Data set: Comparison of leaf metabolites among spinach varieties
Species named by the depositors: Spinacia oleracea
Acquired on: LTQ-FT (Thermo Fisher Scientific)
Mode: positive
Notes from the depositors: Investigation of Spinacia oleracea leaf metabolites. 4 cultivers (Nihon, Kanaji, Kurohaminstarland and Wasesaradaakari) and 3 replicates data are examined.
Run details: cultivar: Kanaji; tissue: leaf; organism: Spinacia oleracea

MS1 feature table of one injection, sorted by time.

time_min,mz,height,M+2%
53.37,266.233,1.1e4,-
53.37,539.622,7.4e3,-
53.37,759.542,5.8e3,-
53.37,299.699,5.1e3,-
53.40,1495.696,1.1e4,-
53.40,766.532,7.8e3,-
53.40,715.527,6.2e3,-
53.50,1120.728,8.5e3,-
53.50,608.268,5.7e3,-
53.50,780.546,4.6e3,-
53.53,600.396,1.6e4,-
53.53,780.527,7.5e3,-
53.53,1123.745,3.0e3,-
53.56,565.404,2.6e4,-
53.59,435.289,1.1e4,-
53.59,615.387,4.2e3,-
53.62,764.531,6.5e3,-
53.62,666.619,2.8e3,-
53.64,299.701,5.6e3,-
53.64,583.398,4.8e3,-
53.64,610.267,4.8e3,-
53.67,208.039,5.8e3,-
53.67,236.180,4.9e3,-
53.67,377.034,3.3e3,-
53.70,810.378,7.8e3,-
53.73,378.029,1.6e4,-
53.73,188.020,9.7e3,-
53.76,402.811,8.0e3,-
53.76,640.406,7.9e3,-
53.76,304.641,7.2e3,-
53.76,553.595,6.5e3,-
53.76,1225.698,5.9e3,-
53.76,801.456,5.7e3,-
53.76,612.289,3.6e3,-
53.76,304.637,3.2e3,-
53.79,188.019,7.0e3,-
53.79,1123.741,3.3e3,-
53.82,644.592,1.2e4,-
53.82,189.018,6.1e3,-
53.82,767.789,4.4e3,-
53.85,380.041,3.4e3,-
53.89,382.029,1.2e4,-
53.89,984.353,7.0e3,-
53.92,811.920,6.2e3,-
53.92,117.590,4.7e3,-
53.95,541.281,5.2e3,-
53.95,887.527,4.1e3,-
53.98,540.612,1.6e4,-
53.98,394.348,7.3e3,-
53.98,1115.731,6.1e3,-
53.98,1218.776,4.6e3,-
54.02,377.041,4.7e4,-
54.02,813.493,3.2e4,-
54.02,249.181,9.1e3,-
54.02,793.531,8.3e3,-
54.02,235.165,8.1e3,-
54.02,1124.618,7.4e3,-
54.02,470.357,7.1e3,-
54.02,1123.713,6.7e3,-
54.02,808.558,4.7e3,-
54.05,235.182,2.0e4,-
54.05,859.490,6.5e3,-
54.05,189.019,4.4e3,-
54.08,379.038,3.8e4,-
54.08,188.019,9.4e3,-
54.08,1101.724,7.3e3,-
54.08,608.267,6.2e3,-
54.12,407.245,2.6e4,-
54.12,793.551,1.3e4,-
54.12,728.535,8.4e3,-
54.12,792.595,6.2e3,-
54.12,599.429,3.8e3,-
54.15,394.344,6.6e3,-
54.18,1183.283,6.3e3,-
54.18,1115.795,4.3e3,-
54.18,585.422,3.1e3,-
54.22,807.583,3.2e4,-
54.22,776.540,2.4e4,-
54.22,877.625,6.3e3,-
54.22,794.473,3.9e3,-
54.25,565.404,1.5e4,-
54.25,1150.569,1.2e4,93
54.25,654.510,9.5e3,-
54.25,602.429,6.2e3,-
54.25,757.526,4.8e3,-
54.25,335.258,4.4e3,-
54.25,775.506,3.9e3,-
54.25,793.501,2.5e3,-
54.28,584.418,1.5e4,-
54.28,1214.783,1.1e4,-
54.28,1218.776,7.3e3,-
54.28,1103.704,4.4e3,-
54.32,775.537,4.8e4,-
54.32,862.606,2.8e4,19
54.32,859.605,1.3e4,-
54.32,1009.710,7.6e3,-
54.32,567.420,6.0e3,-
54.32,613.503,5.1e3,-
54.35,379.038,2.5e4,-
54.35,892.617,1.4e4,-
54.35,876.622,1.1e4,-
54.35,699.596,7.4e3,-
54.35,806.546,6.2e3,-
54.35,653.573,5.2e3,-
54.35,655.513,4.9e3,-
54.35,1154.567,3.8e3,-
54.39,407.245,2.9e4,-
54.39,794.510,2.2e4,-
54.39,820.594,1.4e4,-
54.39,613.466,8.1e3,-
54.42,845.590,1.6e4,-
54.42,795.514,1.2e4,-
54.42,613.465,9.5e3,-
54.42,808.586,9.4e3,-
54.42,1181.777,8.8e3,-
54.42,833.591,5.2e3,-
54.42,792.498,4.1e3,-
54.45,1383.811,2.0e4,-
54.45,1132.740,1.2e4,-
54.45,889.576,4.5e3,-
54.45,1197.682,4.0e3,-
54.49,376.031,1.8e4,-
54.49,585.452,9.5e3,-
54.49,396.283,4.8e3,-
54.49,306.743,4.5e3,-
54.49,396.272,2.5e3,-
54.52,236.184,4.8e4,-
54.52,377.041,4.7e4,-
54.52,797.519,3.1e4,-
54.52,379.038,3.0e4,-
54.52,1198.685,5.3e3,-
54.56,117.590,4.2e3,-
54.56,188.020,2.6e3,-
54.59,940.601,7.6e3,-
54.63,926.585,2.0e4,-
54.63,1123.613,1.3e4,-
54.63,608.269,5.3e3,-
54.66,377.041,4.4e4,-
54.66,379.038,3.4e4,-
54.66,188.019,8.6e3,-
54.66,1121.642,8.6e3,-
54.66,1201.770,7.5e3,-
54.70,683.074,7.1e3,-
54.70,280.248,6.5e3,-
54.70,797.480,3.9e3,-
54.73,820.557,5.8e3,-
54.73,810.935,4.1e3,-
54.77,376.042,2.4e4,-
54.77,1287.171,8.4e3,-
54.77,889.576,8.0e3,-
54.77,931.540,5.1e3,-
54.77,758.586,4.3e3,-
54.77,806.561,3.6e3,-
54.81,683.575,8.6e3,-
54.81,764.541,5.2e3,-
54.81,1223.771,5.1e3,-
54.81,615.499,4.8e3,-
54.84,827.471,8.7e3,-
54.84,811.498,8.1e3,-
54.84,1124.618,7.4e3,-
54.87,1286.168,1.0e4,-
54.87,806.542,8.0e3,-
54.87,653.572,7.3e3,-
54.87,402.810,7.2e3,-
54.87,1120.731,6.3e3,-
54.87,740.523,6.2e3,-
54.87,394.335,4.1e3,-
54.91,887.569,3.8e4,-
54.91,1139.654,3.0e4,-
54.91,714.552,2.4e4,-
54.91,897.628,2.2e4,-
54.91,750.523,1.7e4,-
54.91,694.496,1.4e4,-
54.91,382.029,1.4e4,-
54.91,1038.486,1.1e4,93
54.91,1271.727,1.1e4,-
54.91,266.232,1.0e4,-
54.91,189.018,7.8e3,-
54.91,721.507,7.0e3,-
54.91,610.268,5.4e3,-
54.94,583.414,8.0e3,-
54.98,887.524,3.8e3,-
55.05,188.019,1.3e4,-
55.05,380.023,8.7e3,-
55.05,188.016,8.1e3,-
55.05,394.348,7.3e3,-
55.05,304.636,6.9e3,-
55.05,470.357,6.6e3,-
55.05,377.032,6.0e3,-
55.08,553.261,3.8e4,-
55.08,380.028,1.2e4,-
55.08,852.391,1.0e4,-
55.08,539.612,9.0e3,-
55.08,304.644,4.9e3,-
55.08,553.577,4.8e3,-
55.08,376.023,4.3e3,-
55.11,236.179,5.1e3,-
55.14,540.620,9.4e3,-
55.14,551.853,4.9e3,-
55.14,378.020,4.2e3,-
55.17,610.267,8.4e3,-
55.27,308.000,1.1e4,-
55.27,309.997,8.2e3,-
55.27,551.351,8.1e3,-
55.27,380.042,6.3e3,-
55.31,188.019,1.3e4,-
55.31,189.018,8.5e3,-
55.31,189.015,4.9e3,-
55.41,235.183,1.8e4,-
55.41,1080.888,9.1e3,-
55.41,579.270,6.4e3,-
55.41,562.838,5.3e3,-
55.44,304.637,7.0e3,-
55.47,376.042,4.5e4,-
55.47,309.998,2.2e4,-
55.47,188.019,1.5e4,-
55.47,189.018,1.2e4,-
55.47,376.023,8.0e3,-
55.47,189.016,4.5e3,-
55.47,810.469,3.9e3,-
55.50,609.243,7.8e3,-
55.50,309.004,4.3e3,-
55.56,189.019,8.8e3,-
55.56,810.848,7.0e3,-
55.56,820.154,5.2e3,-
55.56,1253.535,5.1e3,-
55.56,1080.221,5.1e3,-
55.56,117.590,5.0e3,-
55.56,190.017,4.2e3,-
55.56,570.311,3.8e3,-
55.56,235.196,2.6e3,-
55.62,818.379,3.4e3,-
55.68,405.190,2.6e3,-
55.71,311.995,8.4e3,-
55.71,610.212,3.9e3,-
55.74,548.270,8.4e3,-
55.74,829.893,8.2e3,-
55.74,305.144,4.3e3,-
55.77,308.001,3.6e4,-
55.77,378.027,3.4e4,-
55.77,309.998,2.5e4,-
55.77,382.029,1.8e4,-
55.77,188.019,1.7e4,-
55.77,189.018,1.4e4,-
55.77,610.268,1.3e4,-
55.77,810.347,1.1e4,-
55.77,304.637,9.7e3,-
55.77,609.243,9.5e3,-
55.77,378.020,8.3e3,-
55.77,609.311,6.9e3,-
55.77,1219.564,5.8e3,-
55.77,608.267,4.2e3,-
55.77,751.070,4.1e3,-
55.77,405.215,4.1e3,-
55.77,611.299,3.0e3,-
55.80,625.276,6.0e3,-
55.83,810.433,2.4e4,-
55.83,405.208,1.1e4,-
55.83,405.461,7.5e3,-
55.83,308.004,3.1e3,-
55.87,540.628,2.7e3,-
55.89,307.997,3.8e3,-
55.96,810.901,3.1e4,-
55.96,394.338,6.8e3,-
55.99,539.625,9.1e3,-
55.99,359.750,7.7e3,-
55.99,1116.058,7.3e3,-
55.99,269.814,7.1e3,-
56.02,405.209,8.1e3,-
56.05,394.346,5.3e3,-
56.08,309.998,2.6e4,-
56.08,188.020,1.5e4,-
56.08,189.018,1.3e4,-
56.14,304.637,8.8e3,-
56.14,1253.533,5.5e3,-
56.17,570.827,2.1e4,-
56.23,382.029,1.8e4,-
56.23,189.019,1.0e4,-
56.23,541.617,7.6e3,-
56.26,309.998,2.7e4,-
56.26,810.936,2.1e4,-
56.26,188.019,1.6e4,-
56.26,609.243,8.9e3,-
56.26,376.023,7.9e3,-
56.26,829.892,7.7e3,-
56.26,380.042,5.3e3,-
56.26,394.347,4.4e3,-
56.26,189.020,4.1e3,-
56.26,1101.636,2.8e3,-
56.29,611.266,3.0e3,-
56.32,376.048,7.4e3,-
56.32,1080.553,4.7e3,-
56.35,188.020,1.1e4,-
56.35,304.637,6.9e3,-
56.35,562.838,4.9e3,-
56.35,405.204,4.6e3,-
56.39,540.599,8.1e3,-
56.42,235.182,2.1e4,-
56.42,1361.765,8.0e3,-
56.42,359.754,4.3e3,-
56.42,379.032,3.4e3,-
56.45,611.298,3.8e3,-
56.48,117.590,5.6e3,-
56.57,1254.538,5.2e3,-
56.60,236.184,3.9e4,-
56.60,540.935,5.5e3,-
56.63,215.849,4.3e3,-
56.66,553.605,2.7e3,-
56.69,189.018,1.2e4,-
56.69,376.023,8.6e3,-
56.69,545.944,4.2e3,-
56.69,405.456,2.6e3,-
56.72,304.637,1.0e4,-
56.72,405.469,3.1e3,-
56.72,378.013,3.0e3,-
56.75,189.018,1.4e4,-
56.75,811.453,4.8e3,-
56.78,554.266,6.4e3,-
56.81,1219.567,6.3e3,-
56.86,394.320,5.0e3,-
